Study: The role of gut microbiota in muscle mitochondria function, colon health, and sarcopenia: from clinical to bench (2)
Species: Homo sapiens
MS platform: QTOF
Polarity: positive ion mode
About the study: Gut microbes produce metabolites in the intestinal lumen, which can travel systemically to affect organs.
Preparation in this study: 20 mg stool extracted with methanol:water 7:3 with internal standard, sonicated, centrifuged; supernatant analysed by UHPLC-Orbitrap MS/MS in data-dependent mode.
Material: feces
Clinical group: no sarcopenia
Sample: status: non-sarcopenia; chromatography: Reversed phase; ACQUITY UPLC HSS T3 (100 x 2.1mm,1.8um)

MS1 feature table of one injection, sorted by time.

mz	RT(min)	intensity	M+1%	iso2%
265.1	1.00	1.5e3	-	-
210.0	1.00	7.9e2	-	-
62.0	1.00	3.7e2	-	-
78.0	1.00	3.1e2	-	-
271.0	1.01	4.9e2	-	-
126.1	1.02	7.4e2	-	-
117.1	1.02	5.5e2	-	-
135.1	1.02	4.3e2	-	-
167.1	1.03	1.6e3	-	-
109.1	1.03	1.4e3	-	-
69.1	1.03	1.3e3	-	-
157.1	1.03	1.2e3	-	-
103.1	1.03	1.0e3	-	-
123.1	1.03	3.5e2	-	-
256.0	1.03	1.4e3	-	-
152.1	1.03	8.1e2	-	-
171.1	1.03	4.1e2	-	-
158.1	1.04	4.6e2	-	-
194.1	1.06	1.7e3	-	-
139.0	1.07	1.9e3	-	-
229.2	1.07	1.4e3	-	-
491.2	1.07	1.2e3	-	-
159.1	1.08	1.3e3	-	-
187.1	1.08	1.3e3	-	-
260.2	1.08	7.1e2	-	-
205.1	1.08	4.8e2	-	-
150.1	1.08	5.1e2	-	-
147.1	1.09	6.4e2	-	-
185.1	1.09	3.8e2	-	-
189.1	1.10	1.9e3	-	-
175.1	1.11	1.0e3	-	-
118.1	1.11	1.0e3	-	-
144.1	1.11	9.5e2	-	-
246.1	1.11	6.6e2	-	-
219.1	1.12	1.8e3	-	-
116.1	1.12	1.1e3	-	-
56.1	1.12	5.4e2	-	-
269.1	1.12	5.3e2	-	-
332.2	1.13	1.7e3	-	-
188.1	1.13	1.4e3	-	-
123.0	1.13	1.4e3	-	-
204.1	1.13	1.4e3	-	-
175.0	1.13	1.3e3	-	-
110.0	1.13	8.9e2	-	-
246.2	1.13	8.5e2	-	-
80.1	1.13	7.4e2	-	-
344.2	1.13	7.2e2	-	-
91.1	1.13	7.1e2	-	-
272.1	1.13	6.2e2	-	-
180.1	1.13	5.7e2	-	-
78.0	1.13	5.5e2	-	-
194.2	1.13	5.0e2	-	-
174.1	1.13	4.0e2	-	-
217.1	1.13	3.7e2	-	-
155.1	1.13	3.5e2	-	-
84.1	1.13	1.9e3	-	-
236.1	1.13	1.7e3	-	-
288.2	1.13	1.5e3	-	-
119.0	1.13	1.4e3	-	-
186.1	1.13	1.2e3	-	-
200.1	1.13	1.2e3	-	-
70.1	1.13	1.1e3	-	-
321.2	1.13	8.5e2	-	-
235.1	1.13	8.1e2	-	-
119.0	1.13	6.8e2	-	-
94.0	1.13	5.4e2	-	-
96.0	1.13	5.3e2	-	-
268.1	1.13	5.0e2	-	-
217.2	1.13	4.6e2	-	-
235.0	1.13	4.6e2	-	-
123.1	1.13	4.2e2	-	-
204.1	1.14	2.1e3	-	-
274.1	1.14	1.7e3	30	-
157.0	1.14	1.2e3	-	-
233.1	1.14	1.1e3	-	-
220.1	1.14	8.8e2	-	-
188.2	1.14	8.1e2	-	-
260.2	1.14	7.2e2	-	-
141.1	1.14	6.8e2	-	-
186.1	1.14	5.1e2	-	-
187.1	1.14	4.4e2	-	-
143.1	1.14	4.2e2	-	-
212.1	1.14	3.5e2	-	-
216.2	1.15	8.6e2	-	-
240.1	1.15	8.4e2	-	-
148.1	1.15	6.5e2	-	-
102.1	1.15	4.9e2	-	-
269.2	1.15	4.0e2	-	-
196.1	1.15	3.0e2	-	-
193.0	1.16	1.7e3	-	-
232.0	1.16	6.8e2	-	-
253.0	1.16	2.8e2	-	-
247.1	1.17	1.1e3	-	-
84.0	1.17	9.4e2	-	-
167.1	1.18	5.7e2	-	-
230.2	1.18	4.2e2	-	-
261.1	1.18	3.7e2	-	-
181.1	1.19	1.3e3	-	-
233.1	1.19	2.8e2	-	-
74.1	1.20	1.0e3	-	-
305.1	1.20	7.5e2	-	-
308.1	1.20	4.6e2	-	-
214.1	1.20	3.9e2	-	-
248.1	1.20	3.6e2	-	-
176.1	1.21	4.4e2	-	-
292.1	1.22	4.3e2	-	-
210.1	1.22	2.3e2	-	-
69.1	1.23	8.5e2	-	-
184.1	1.23	6.6e2	-	-
187.2	1.23	5.0e2	-	-
221.1	1.23	4.9e2	-	-
209.1	1.24	8.3e2	-	-
235.0	1.24	4.5e2	-	-
283.1	1.24	4.4e2	-	-
149.0	1.24	3.2e2	-	-
157.0	1.25	1.2e3	-	-
236.0	1.25	9.8e2	-	-
346.2	1.25	4.8e2	-	-
238.1	1.25	4.6e2	-	-
279.0	1.25	3.8e2	-	-
189.2	1.26	1.4e3	-	-
105.0	1.26	8.3e2	-	-
217.2	1.26	7.3e2	-	-
174.1	1.26	5.9e2	-	-
190.1	1.26	5.9e2	-	-
71.0	1.26	5.6e2	-	-
111.0	1.26	4.2e2	-	-
205.1	1.26	2.8e2	-	-
196.1	1.27	5.2e2	-	-
171.1	1.27	5.1e2	-	-
188.2	1.27	4.3e2	-	-
382.1	1.27	3.6e2	-	-
427.2	1.28	5.6e2	-	-
154.1	1.28	5.0e2	-	-
143.1	1.28	4.3e2	-	-
82.0	1.28	3.4e2	-	-
269.1	1.29	1.4e3	-	-
186.0	1.29	8.2e2	-	-
173.1	1.29	8.1e2	-	-
94.0	1.29	5.2e2	-	-
267.1	1.29	4.1e2	-	-
245.2	1.30	1.7e3	-	-
72.1	1.30	1.1e3	-	-
373.2	1.30	6.4e2	-	-
154.1	1.30	5.2e2	-	-
291.1	1.30	3.4e2	-	-
119.0	1.30	3.0e2	-	-
172.0	1.30	2.8e2	-	-
128.1	1.31	7.0e2	-	-
69.1	1.31	4.5e2	-	-
302.2	1.31	4.5e2	-	-
118.1	1.31	3.7e2	-	-
185.1	1.31	3.2e2	-	-
152.1	1.32	1.4e3	-	-
230.2	1.32	1.3e3	-	-
284.1	1.32	6.3e2	-	-
173.2	1.32	4.6e2	-	-
335.0	1.32	3.1e2	-	-
311.2	1.32	2.8e2	-	-
198.1	1.32	1.4e3	-	-
156.1	1.32	8.9e2	-	-
437.2	1.32	5.0e2	-	-
263.0	1.32	3.0e2	-	-
300.2	1.33	4.7e2	-	-
191.0	1.34	3.8e2	-	-
231.1	1.34	3.5e2	-	-
128.1	1.35	8.4e2	-	-
84.1	1.35	8.0e2	-	-
157.1	1.35	5.4e2	-	-
174.1	1.35	4.5e2	-	-
274.1	1.35	4.3e2	-	-
200.1	1.35	3.7e2	-	-
124.0	1.35	3.7e2	-	-
227.1	1.36	2.0e3	-	-
131.9	1.36	1.1e3	-	-
297.2	1.36	5.9e2	-	-
51.5	1.36	3.7e2	-	-
166.1	1.36	3.1e2	-	-
143.0	1.37	6.6e2	-	-
178.0	1.37	4.2e2	-	-
98.1	1.37	3.0e2	-	-
101.0	1.38	9.1e2	-	-
126.1	1.38	4.6e2	-	-
128.1	1.39	1.0e3	-	-
212.1	1.39	5.4e2	-	-
288.1	1.40	1.3e3	-	-
494.2	1.40	5.3e2	-	-
95.1	1.40	4.0e2	-	-
146.1	1.41	1.4e3	-	-
390.2	1.42	6.1e2	-	-
190.1	1.42	4.4e2	-	-
253.1	1.42	3.2e2	-	-
116.1	1.42	2.9e2	-	-
86.1	1.42	1.6e3	-	-
153.1	1.42	1.0e3	-	-
182.1	1.42	9.9e2	-	-
143.0	1.42	8.4e2	-	-
150.1	1.42	3.7e2	-	-
239.1	1.42	3.6e2	-	-
204.1	1.43	1.6e3	-	-
210.1	1.43	7.3e2	-	-
267.1	1.43	4.8e2	-	-
209.1	1.43	3.4e2	-	-
195.0	1.43	2.3e2	-	-
148.1	1.44	4.2e2	-	-
228.1	1.45	1.9e3	-	-
143.1	1.45	1.4e3	-	-
83.0	1.45	1.3e3	-	-
241.1	1.45	7.0e2	-	-
189.2	1.45	5.7e2	-	-
146.1	1.45	3.0e2	-	-
125.1	1.46	5.7e2	-	-
230.2	1.47	4.9e2	-	-
130.1	1.47	3.6e2	-	-
180.0	1.47	6.8e2	-	-
83.0	1.48	1.3e3	-	-
188.2	1.48	3.3e2	-	-
95.1	1.49	1.9e3	-	-
112.1	1.49	1.3e3	-	-
174.1	1.49	1.3e3	-	-
133.0	1.49	4.3e2	-	-
71.0	1.50	7.8e2	-	-
150.1	1.50	4.9e2	-	-
216.0	1.50	2.6e2	-	-
152.1	1.51	7.3e2	-	-
187.2	1.52	1.3e3	-	-
249.1	1.52	3.3e2	-	-
128.1	1.52	6.0e2	-	-
87.9	1.52	3.3e2	-	-
166.1	1.53	4.6e2	-	-
302.2	1.53	3.8e2	-	-
61.5	1.53	3.2e2	-	-
169.0	1.53	2.5e2	-	-
190.9	1.54	2.2e3	-	-
206.0	1.54	6.5e2	-	-
181.1	1.54	3.3e2	-	-
83.0	1.55	1.3e3	-	-
184.1	1.55	1.0e3	-	-
247.0	1.55	4.2e2	-	-
271.1	1.55	3.1e2	-	-
204.1	1.56	1.5e3	-	-
143.0	1.56	1.0e3	-	-
84.1	1.56	7.9e2	-	-
284.0	1.56	4.2e2	-	-
191.0	1.57	3.9e2	-	-
118.1	1.57	3.8e2	-	-
85.0	1.57	2.5e2	-	-
137.0	1.57	1.1e3	-	-
112.0	1.57	4.4e2	-	-
91.0	1.57	3.6e2	-	-
127.0	1.57	3.0e2	-	-
206.0	1.57	2.3e2	-	-
245.2	1.58	1.5e3	-	-
141.1	1.58	6.0e2	-	-
81.1	1.58	3.2e2	-	-
95.1	1.59	5.4e2	-	-
126.0	1.59	5.4e2	-	-
183.1	1.59	3.5e2	-	-
181.1	1.59	3.3e2	-	-
183.1	1.59	3.3e2	-	-
219.1	1.60	1.8e3	-	-
187.1	1.60	1.3e3	-	-
294.2	1.60	8.1e2	-	-
322.2	1.60	4.8e2	-	-
186.1	1.60	4.1e2	-	-
175.0	1.61	8.2e2	-	-
97.0	1.61	4.2e2	-	-
267.1	1.61	4.2e2	-	-
178.0	1.61	4.1e2	-	-
137.0	1.62	1.0e3	-	-
146.1	1.62	8.6e2	-	-
180.1	1.62	5.2e2	-	-
116.0	1.62	4.2e2	-	-
87.9	1.62	3.2e2	-	-
382.1	1.62	1.8e3	20	-
191.0	1.63	5.8e2	-	-
200.1	1.63	3.5e2	-	-
71.0	1.64	8.3e2	-	-
184.1	1.64	6.8e2	-	-
199.1	1.64	4.4e2	-	-
173.0	1.65	2.2e3	-	-
113.0	1.65	6.3e2	-	-
190.0	1.65	4.5e2	-	-
125.0	1.65	4.1e2	-	-
172.0	1.66	9.5e2	-	-
103.0	1.66	8.9e2	-	-
136.1	1.66	8.6e2	-	-
289.9	1.66	5.1e2	-	-
308.1	1.66	3.8e2	-	-
71.0	1.67	9.7e2	-	-
246.1	1.67	8.8e2	-	-
242.2	1.67	4.5e2	-	-
313.1	1.67	3.9e2	-	-
206.1	1.67	8.8e2	-	-
53.0	1.67	7.8e2	-	-
91.0	1.67	5.1e2	-	-
69.5	1.67	4.6e2	-	-
129.0	1.67	4.5e2	-	-
109.0	1.67	3.9e2	-	-
169.0	1.67	2.8e2	-	-
83.0	1.69	1.3e3	-	-
182.1	1.69	7.7e2	-	-
81.1	1.69	3.4e2	-	-
87.1	1.69	2.7e2	-	-
197.1	1.70	1.2e3	-	-
171.0	1.70	5.9e2	-	-
233.1	1.71	1.8e3	-	-
158.0	1.71	9.0e2	-	-
119.0	1.71	7.9e2	-	-
84.1	1.71	6.9e2	-	-
71.0	1.71	3.5e2	-	-
190.1	1.71	3.3e2	-	-
225.1	1.72	5.2e2	-	-
288.2	1.72	2.8e2	-	-
171.0	1.72	9.6e2	-	-
146.1	1.72	6.9e2	-	-
231.2	1.72	5.9e2	-	-
215.1	1.72	5.6e2	-	-
143.1	1.72	5.1e2	-	-
232.0	1.73	2.1e3	-	-
189.1	1.73	1.9e3	-	-
219.1	1.73	1.7e3	-	-
100.0	1.73	1.0e3	-	-
172.0	1.73	5.1e2	-	-
153.0	1.73	3.9e2	-	-
74.9	1.73	2.6e2	-	-
170.0	1.74	6.1e2	-	-
202.1	1.74	6.0e2	-	-
78.0	1.74	3.8e2	-	-
321.1	1.74	3.1e2	-	-
203.1	1.75	1.8e3	-	-
101.1	1.75	7.1e2	-	-
191.1	1.75	5.7e2	-	-
234.2	1.75	3.7e2	-	-
127.0	1.75	3.3e2	-	-
249.1	1.75	2.8e2	-	-
253.1	1.76	5.4e2	-	-
170.1	1.76	4.6e2	-	-
69.1	1.76	4.3e2	-	-
200.0	1.76	3.9e2	-	-
255.1	1.76	3.7e2	-	-
254.1	1.76	9.1e2	-	-
250.1	1.76	7.8e2	-	-
57.0	1.76	4.2e2	-	-
84.1	1.77	4.9e2	-	-
209.1	1.77	4.8e2	-	-
244.2	1.77	4.0e2	-	-
268.2	1.77	2.9e2	-	-
211.1	1.78	6.7e2	-	-
345.3	1.79	1.9e3	-	-
286.0	1.80	5.2e2	-	-
279.0	1.80	3.2e2	-	-
213.0	1.80	2.5e2	-	-
149.1	1.81	1.7e3	-	-
91.1	1.81	1.3e3	-	-
339.0	1.81	1.0e3	-	-
267.0	1.81	7.9e2	-	-
369.1	1.81	6.7e2	-	-
248.1	1.81	5.5e2	-	-
280.0	1.81	5.1e2	-	-
79.1	1.81	1.3e3	-	-
210.0	1.81	8.2e2	-	-
105.0	1.81	5.4e2	-	-
251.1	1.82	1.7e3	-	-
260.2	1.82	1.6e3	-	-
160.1	1.82	1.4e3	-	-
93.1	1.82	1.1e3	-	-
204.0	1.82	1.1e3	-	-
243.1	1.82	7.9e2	-	-
267.1	1.82	7.5e2	-	-
289.0	1.82	3.0e2	-	-
285.1	1.83	1.5e3	-	-
142.1	1.83	3.2e2	-	-
160.1	1.84	1.8e3	-	-
390.7	1.84	4.2e2	-	-
104.1	1.84	3.4e2	-	-
175.0	1.85	9.6e2	-	-
148.1	1.85	8.7e2	-	-
236.1	1.85	6.9e2	-	-
211.1	1.85	6.5e2	-	-
128.1	1.85	3.2e2	-	-
159.1	1.86	1.2e3	-	-
188.1	1.86	5.5e2	-	-
162.1	1.86	2.1e3	-	-
158.1	1.86	2.8e2	-	-
228.2	1.87	1.6e3	-	-
127.0	1.87	1.5e3	-	-
222.1	1.87	5.4e2	-	-
316.2	1.87	5.0e2	-	-
320.2	1.87	3.7e2	-	-
283.1	1.87	2.8e2	-	-
132.1	1.88	1.9e3	-	-
151.1	1.88	1.2e3	-	-
194.1	1.88	8.3e2	-	-
133.0	1.88	4.3e2	-	-
122.1	1.88	4.0e2	-	-
78.0	1.88	3.2e2	-	-
261.1	1.89	2.0e3	15	16
243.1	1.89	1.4e3	-	-
231.1	1.89	1.3e3	-	-
